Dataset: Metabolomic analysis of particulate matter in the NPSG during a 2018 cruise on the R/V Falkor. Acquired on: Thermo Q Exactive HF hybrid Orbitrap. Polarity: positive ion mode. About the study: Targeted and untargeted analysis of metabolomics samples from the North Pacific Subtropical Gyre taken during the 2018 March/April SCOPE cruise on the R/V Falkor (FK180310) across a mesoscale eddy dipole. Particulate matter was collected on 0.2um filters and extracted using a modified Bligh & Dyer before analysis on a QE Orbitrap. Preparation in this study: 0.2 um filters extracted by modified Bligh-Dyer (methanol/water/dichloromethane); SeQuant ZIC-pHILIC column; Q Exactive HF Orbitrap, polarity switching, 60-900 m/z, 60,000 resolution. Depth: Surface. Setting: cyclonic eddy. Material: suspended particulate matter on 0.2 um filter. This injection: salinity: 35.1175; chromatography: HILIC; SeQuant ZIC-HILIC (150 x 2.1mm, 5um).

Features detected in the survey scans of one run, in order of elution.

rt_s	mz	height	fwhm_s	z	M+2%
987	119.069	4.7e4	336	-	-
987	75.100	3.7e4	199	-	-
987	390.249	3.7e4	135	-	-
987	207.138	3.5e4	28	-	-
988	383.400	4.1e4	37	-	-
988	137.133	3.9e4	20	-	-
988	251.164	3.2e4	36	-	-
988	196.133	3.2e4	73	-	-
989	138.055	3.0e4	22	-	-
990	184.105	3.6e4	41	-	-
991	239.022	4.9e4	112	-	-
992	332.170	3.2e4	30	-	-
995	294.155	3.6e4	40	-	-
996	202.108	3.0e4	40	-	-
996	325.201	3.0e4	19	-	-
997	313.164	3.2e4	54	-	-
997	93.022	3.2e4	57	-	-
998	157.029	7.0e4	287	-	-
998	418.243	3.3e4	20	-	-
998	166.071	3.3e4	32	-	-
998	159.117	3.0e4	25	-	-
1001	102.128	3.2e4	10	-	-
1002	226.937	2.9e5	4	-	-
1002	292.908	2.7e5	5	-	-
1002	202.922	2.4e5	4	-	-
1002	126.103	1.5e5	4	-	-
1007	124.038	4.5e4	334	-	-
1007	167.047	3.2e4	26	-	-
1007	96.089	3.0e4	9	-	-
1010	126.103	3.0e5	5	-	-
1010	202.922	2.4e5	5	-	-
1010	109.076	2.0e5	4	-	-
1010	130.098	1.9e5	4	-	-
1010	115.087	1.8e5	4	-	-
1010	113.071	1.8e5	4	-	-
1010	103.087	1.7e5	4	-	-
1010	127.087	1.6e5	4	-	-
1010	140.082	1.5e5	4	-	-
1010	95.061	1.4e5	4	-	-
1010	112.087	1.2e5	7	-	-
1010	122.072	1.1e5	5	-	-
1010	117.103	9.4e4	5	-	-
1010	203.956	7.0e4	4	-	-
1010	139.087	5.1e4	22	-	-
1010	138.066	4.8e4	13	-	-
1010	73.077	4.7e4	9	-	-
1010	138.055	3.9e4	21	-	-
1010	121.973	3.7e4	7	-	-
1010	84.045	3.1e4	7	-	-
1012	108.081	3.1e4	36	-	-
1015	184.105	3.1e4	10	-	-
1015	73.532	3.5e4	9	-	-
1016	183.029	7.7e4	211	-	-
1016	102.128	3.0e4	43	-	-
1017	337.205	3.2e4	15	-	-
1017	207.102	3.1e4	20	-	-
1019	136.105	3.0e4	38	-	-
1023	199.006	3.3e4	4	-	-
1023	418.244	3.0e4	17	-	-
1026	408.223	3.6e4	122	-	-
1026	277.199	3.3e4	138	-	-
1027	383.400	3.2e4	19	-	-
1027	142.123	3.0e4	126	-	-
1027	240.909	3.0e4	35	-	-
1028	436.254	3.2e4	32	-	-
1029	168.946	8.6e4	7	-	-
1029	204.913	5.0e4	14	-	-
1029	234.918	5.0e4	7	-	-
1029	268.893	3.3e4	10	-	-
1031	165.051	3.0e4	29	-	-
1032	366.212	3.0e4	37	-	-
1033	98.995	4.0e4	239	-	-
1033	259.118	3.0e4	34	-	-
1035	360.202	3.1e4	28	-	-
1039	181.031	2.5e5	244	-	-
1040	142.054	6.1e4	331	-	-
1040	239.985	3.3e4	35	-	-
1040	198.149	3.1e4	40	-	-
1042	166.071	3.1e4	81	-	-
1042	224.128	3.0e4	38	-	-
1043	221.023	4.3e4	199	-	-
1045	199.006	3.2e4	20	-	-
1046	257.933	6.0e4	18	-	-
1046	167.047	3.5e4	54	-	-
1051	184.105	3.5e4	56	-	-
1051	316.176	3.2e4	86	-	-
1052	292.908	3.0e5	4	-	-
1052	175.119	1.9e5	4	-	-
1052	268.894	1.4e5	4	-	-
1052	126.103	1.0e5	5	-	-
1052	187.945	8.5e4	4	-	-
1052	212.938	4.0e4	101	-	-
1052	117.103	3.9e4	47	-	-
1052	103.051	3.0e4	11	-	-
1054	313.000	4.9e4	198	-	-
1054	238.988	3.5e4	88	-	-
1054	408.259	3.0e4	13	-	-
1055	199.042	6.6e4	216	-	-
1055	140.004	3.8e4	157	-	-
1055	191.107	3.1e4	52	-	-
1057	139.087	3.0e4	87	-	-
1059	239.985	3.2e4	54	-	-
1059	239.964	3.2e4	87	-	-
1061	197.009	1.8e5	109	-	-
1061	253.965	4.7e4	151	-	-
1065	171.959	3.9e4	174	-	-
1065	279.159	3.3e4	37	-	-
1067	158.015	5.5e4	154	-	-
1069	223.987	3.6e4	162	-	-
1069	149.133	3.3e4	48	-	-
1069	350.181	3.1e4	107	-	-
1070	155.982	1.6e5	198	-	-
1070	237.987	7.9e4	106	-	-
1070	225.021	5.9e4	247	-	-
1070	130.933	3.7e4	137	-	-
1071	269.011	3.1e4	55	-	-
1078	231.983	5.3e4	87	-	-
1078	173.993	3.5e4	118	-	-
1079	154.948	5.6e4	117	-	-
1079	198.008	3.3e4	80	-	-
1086	108.081	3.1e4	134	-	-
1086	102.128	3.0e4	36	-	-
1093	195.975	1.0e5	99	-	-
1093	219.989	9.1e4	166	-	-
1093	140.021	7.4e4	306	-	-
1093	236.953	5.1e4	170	-	-
1096	221.987	3.1e4	13	-	-
1098	101.985	4.4e4	255	-	-
1104	167.013	4.5e4	203	-	-
1106	143.011	4.0e4	282	-	-
1107	151.035	1.3e5	327	-	-
1109	406.244	3.0e4	50	-	-
1110	140.997	3.7e4	158	-	-
1111	309.041	1.7e5	94	-	-
1111	220.920	1.2e5	103	-	-
1112	116.002	1.8e5	288	-	-
1112	260.912	1.3e5	88	-	-
1112	302.925	5.5e4	90	-	-
1112	222.953	4.6e4	146	-	-
1112	411.989	3.5e4	83	-	-
1113	261.946	5.6e4	135	-	-
1113	292.139	3.3e4	114	-	-
1114	101.026	9.9e4	317	-	-
1114	187.144	3.3e4	64	-	-
1114	315.180	3.1e4	46	-	-
1115	367.094	2.3e5	76	-	-
1115	288.924	3.1e4	70	-	-
1116	182.024	5.6e4	348	-	-
1116	178.963	4.4e4	166	-	-
1116	167.143	3.1e4	69	-	-
1117	368.897	4.3e4	86	-	-
1117	279.159	3.4e4	43	-	-
1118	245.935	3.8e4	72	-	-
1118	196.974	3.1e4	90	-	-
1119	102.022	1.1e5	318	-	-
1119	366.213	3.2e4	18	-	-
1121	154.123	3.0e4	36	-	-
1122	143.030	4.2e4	151	-	-
1126	99.532	4.3e4	58	-	-
1129	83.015	7.5e4	341	-	-
1130	118.035	1.0e5	217	-	-
1130	251.128	3.4e4	10	-	-
1134	246.932	3.2e4	82	-	-
1135	218.955	5.4e4	95	-	-
1138	244.935	1.2e5	93	-	-
1138	104.908	4.2e4	219	-	-
1139	304.212	3.0e4	14	-	-
1140	308.207	3.1e4	31	-	-
1142	284.927	1.3e5	73	-	-
1142	285.928	4.5e4	64	-	-
1142	145.934	3.5e4	14	-	-
1142	236.898	3.3e4	102	-	-
1144	326.884	6.6e4	61	-	-
1144	392.856	5.1e4	54	-	-
1144	292.139	3.1e4	23	-	-
1145	142.123	3.1e4	23	-	-
1148	136.105	3.9e4	110	-	-
1150	366.876	3.3e4	39	-	-
1150	352.897	3.0e4	14	-	-
1152	458.827	4.7e4	44	-	-
1152	286.924	4.4e4	69	-	-
1154	300.905	5.8e4	54	-	-
1155	350.899	8.3e4	50	-	-
1155	99.532	3.7e4	22	-	-
1155	416.871	7.0e4	35	-	-
1155	482.843	4.3e4	38	-	-
1155	474.827	3.5e4	4	-	-
1155	548.815	3.3e4	8	-	-
1156	277.199	3.1e4	9	-	-
1157	424.851	4.2e4	12	-	-
1157	313.143	3.3e4	16	-	-
1158	117.091	3.9e4	209	-	-
1158	408.223	3.3e4	28	-	-
1160	530.815	9.8e4	22	-	-
1160	636.781	5.1e4	14	-	-
1161	477.838	4.0e4	12	-	-
1161	466.842	3.7e4	10	-	-
1162	98.991	4.1e4	20	-	-
1165	279.159	3.7e4	35	-	-
1166	137.984	2.6e5	28	-	-
